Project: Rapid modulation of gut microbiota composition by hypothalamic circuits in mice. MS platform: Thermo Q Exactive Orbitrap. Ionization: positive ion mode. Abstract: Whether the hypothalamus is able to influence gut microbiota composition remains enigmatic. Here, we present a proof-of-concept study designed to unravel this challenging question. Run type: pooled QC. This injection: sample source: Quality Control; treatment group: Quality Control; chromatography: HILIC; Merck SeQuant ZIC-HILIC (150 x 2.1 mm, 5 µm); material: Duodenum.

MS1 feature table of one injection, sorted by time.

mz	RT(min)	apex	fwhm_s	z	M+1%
142.123	10.91	2.4e5	25	-	-
98.060	10.91	2.1e5	51	-	-
161.107	10.91	1.8e5	25	-	-
165.089	10.91	1.7e5	19	-	-
81.047	10.91	1.6e5	19	-	-
129.055	10.91	1.3e5	16	-	-
197.128	10.91	1.3e5	19	-	-
81.034	10.91	1.3e5	22	-	-
114.070	10.91	8.9e4	25	-	-
105.069	10.91	8.5e4	38	-	-
190.090	10.91	8.1e4	22	-	-
165.976	10.96	1.7e6	13	-	-
127.019	10.96	1.5e6	13	-	-
165.973	10.96	7.7e5	10	-	-
157.097	10.96	6.7e5	13	-	-
103.087	10.96	5.0e5	16	-	-
176.107	10.96	4.0e5	22	-	-
116.066	10.96	3.0e5	38	-	-
114.055	10.96	2.6e5	38	-	-
146.165	10.96	2.4e5	32	-	-
204.123	10.96	1.6e5	35	-	-
129.066	10.96	1.6e5	54	-	-
112.087	10.96	1.4e5	19	-	-
160.079	10.96	1.2e5	16	-	-
85.067	10.96	1.1e5	51	-	-
118.077	10.96	7.6e4	16	-	-
189.123	11.02	1.2e6	19	-	-
122.096	11.02	7.6e5	79	-	-
413.203	11.02	5.2e5	10	-	-
284.160	11.02	4.8e5	16	-	-
66.034	11.02	3.2e5	70	-	-
131.118	11.02	1.6e5	22	-	-
135.092	11.02	1.2e5	19	-	-
143.118	11.02	9.8e4	19	-	-
105.110	11.02	9.4e4	16	-	-
131.162	11.02	9.0e4	19	-	-
215.139	11.07	1.5e6	22	-	-
74.096	11.07	1.5e6	25	-	-
215.069	11.07	1.4e6	13	-	-
432.245	11.07	6.0e5	16	-	-
147.113	11.07	5.7e5	13	-	-
203.139	11.07	5.1e5	73	-	-
127.086	11.07	4.2e5	35	-	-
204.134	11.07	2.8e5	41	-	-
88.039	11.07	1.9e5	19	-	-
139.087	11.07	1.7e5	22	-	-
115.063	11.07	1.4e5	38	-	-
69.045	11.07	1.2e5	79	-	-
145.133	11.07	7.8e4	16	-	-
329.181	11.12	9.8e5	10	-	-
333.176	11.12	9.5e5	13	-	-
245.186	11.12	9.1e5	13	-	-
347.192	11.12	8.1e5	16	-	-
502.262	11.12	7.6e5	10	-	-
219.134	11.12	5.4e5	10	-	-
388.219	11.12	5.3e5	19	-	-
314.171	11.12	5.1e5	19	-	-
117.066	11.12	5.1e5	16	-	-
258.144	11.12	4.7e5	13	-	-
758.568	11.12	3.4e5	25	-	-
276.155	11.12	3.2e5	19	-	-
306.165	11.12	3.1e5	10	-	-
374.203	11.12	2.4e5	29	-	-
270.144	11.12	2.3e5	25	-	-
377.203	11.12	2.2e5	19	-	-
786.600	11.12	2.1e5	10	-	-
485.271	11.12	2.0e5	16	-	-
163.080	11.12	2.0e5	25	-	-
157.108	11.12	1.9e5	13	-	-
171.149	11.12	1.9e5	16	-	-
106.053	11.12	1.1e5	22	-	-
90.060	11.18	1.1e6	22	-	-
239.102	11.18	7.7e5	9	-	-
322.106	11.18	7.2e5	10	-	-
688.155	11.18	4.1e5	19	-	-
109.076	11.18	1.3e5	32	-	-
177.102	11.23	7.7e5	109	-	-
145.097	11.23	6.4e5	16	-	-
141.102	11.23	3.5e5	19	-	-
199.108	11.23	2.2e5	35	-	-
87.079	11.28	1.4e6	13	-	-
172.031	11.28	3.5e5	13	-	-
112.088	11.28	3.5e5	22	-	-
183.113	11.28	2.1e5	38	-	-
92.002	11.28	2.0e5	22	-	-
112.051	11.28	1.6e5	25	-	-
205.097	11.28	1.6e5	22	-	-
175.107	11.33	9.1e5	16	-	-
132.062	11.33	7.0e5	13	-	-
201.123	11.33	6.1e5	32	-	-
245.135	11.33	3.6e5	16	-	-
471.255	11.33	1.4e5	22	-	-
344.227	11.33	1.2e5	35	-	-
354.336	11.33	1.1e5	77	-	-
76.039	11.39	6.0e5	54	-	-
363.187	11.39	5.1e5	16	-	-
182.985	11.39	4.3e5	35	-	-
125.071	11.39	3.6e5	32	-	-
185.128	11.39	3.4e5	28	-	-
160.097	11.39	3.4e5	22	-	-
74.096	11.44	1.5e6	19	-	-
88.076	11.44	1.1e6	13	-	-
75.063	11.44	8.1e5	19	-	-
173.092	11.44	7.3e5	9	-	-
121.065	11.44	6.9e5	9	-	-
243.183	11.44	5.7e5	16	-	-
188.128	11.44	5.0e5	13	-	-
485.358	11.44	2.7e5	13	-	-
125.107	11.44	1.7e5	38	-	-
139.086	11.44	1.5e5	170	-	-
122.071	11.49	1.4e6	13	-	-
154.074	11.49	8.0e5	10	-	-
156.964	11.49	4.8e5	13	-	-
144.048	11.49	4.6e5	13	-	-
176.041	11.49	1.9e5	22	-	-
105.036	11.49	1.0e5	26	-	-
64.002	11.54	6.7e5	16	-	-
105.013	11.54	4.0e5	16	-	-
202.006	11.54	3.4e5	19	-	-
64.019	11.54	2.7e5	16	-	-
164.029	11.54	2.5e5	16	-	-
148.935	11.54	1.2e5	23	-	-
210.050	11.54	1.0e5	19	-	-
240.967	11.60	1.6e6	19	-	-
308.954	11.60	1.4e6	19	1	5
106.039	11.60	1.2e6	23	-	-
199.991	11.60	1.1e6	19	-	-
105.045	11.60	7.2e5	23	-	-
269.993	11.60	4.8e5	19	-	-
114.062	11.60	3.9e5	19	-	-
82.026	11.60	3.6e5	16	-	-
146.019	11.60	2.8e5	23	-	-
216.923	11.60	1.9e5	26	-	-
112.037	11.60	1.1e5	13	-	-
105.050	11.60	9.4e4	16	-	-
704.868	11.60	9.0e4	13	-	-
510.012	11.65	1.4e6	13	-	-
376.942	11.65	1.2e6	19	-	-
577.999	11.65	1.1e6	10	-	-
104.992	11.65	1.0e6	23	-	-
65.013	11.65	9.6e5	23	-	-
838.838	11.65	8.4e5	19	-	-
129.066	11.65	6.0e5	13	-	-
64.030	11.65	6.0e5	19	-	-
90.974	11.65	5.9e5	19	-	-
512.917	11.65	5.7e5	16	-	-
370.052	11.65	5.4e5	16	-	-
392.034	11.65	4.6e5	16	-	-
158.971	11.65	4.5e5	19	-	-
105.037	11.65	4.4e5	16	-	-
158.970	11.65	3.7e5	23	-	-
105.071	11.65	3.6e5	19	-	-
460.022	11.65	3.0e5	10	-	-
64.003	11.65	2.5e5	19	-	-
500.905	11.65	2.2e5	16	-	-
568.893	11.65	2.0e5	13	-	-
159.018	11.65	1.6e5	19	-	-
114.060	11.65	1.5e5	19	-	-
272.023	11.65	1.3e5	16	-	-
64.011	11.65	1.3e5	19	-	-
133.000	11.65	1.2e5	13	-	-
192.074	11.65	9.8e4	23	-	-
90.971	11.65	8.1e4	19	-	-
64.017	11.71	1.2e6	23	-	-
64.018	11.71	9.2e5	19	-	-
433.093	11.71	6.9e5	13	-	-
64.019	11.71	3.0e5	26	-	-
135.003	11.71	2.3e5	23	-	-
91.000	11.71	2.3e5	23	-	-
64.012	11.71	1.6e5	19	-	-
784.865	11.71	1.3e5	13	-	-
217.105	11.71	1.3e5	32	-	-
132.044	11.71	5.5e4	13	-	-
95.056	11.71	5.1e4	109	-	-
90.981	11.76	2.0e5	16	-	-
176.066	11.76	1.8e5	23	-	-
132.113	11.76	1.7e5	16	-	-
158.974	11.76	1.7e5	19	-	-
243.942	11.76	1.1e5	26	-	-
162.050	11.76	8.6e4	19	-	-
175.954	11.76	8.4e4	26	-	-
230.096	11.82	1.5e6	13	-	-
252.077	11.82	7.6e5	13	-	-
83.058	11.82	4.3e5	29	-	-
347.024	11.82	2.5e5	10	-	-
90.058	11.82	2.1e5	19	-	-
114.099	11.82	2.1e5	29	-	-
83.041	11.82	1.3e5	16	-	-
179.048	11.82	1.2e5	19	-	-
158.068	11.82	8.0e4	22	-	-
145.097	11.82	7.4e4	68	-	-
74.071	11.82	6.9e4	119	-	-
81.034	11.82	6.8e4	100	-	-
134.109	11.82	6.7e4	71	-	-
123.097	11.82	5.8e4	32	-	-
155.075	11.82	5.7e4	52	-	-
92.037	11.82	5.7e4	100	-	-
178.123	11.82	5.1e4	97	-	-
140.068	11.87	6.9e5	13	-	-
169.058	11.87	6.3e5	10	-	-
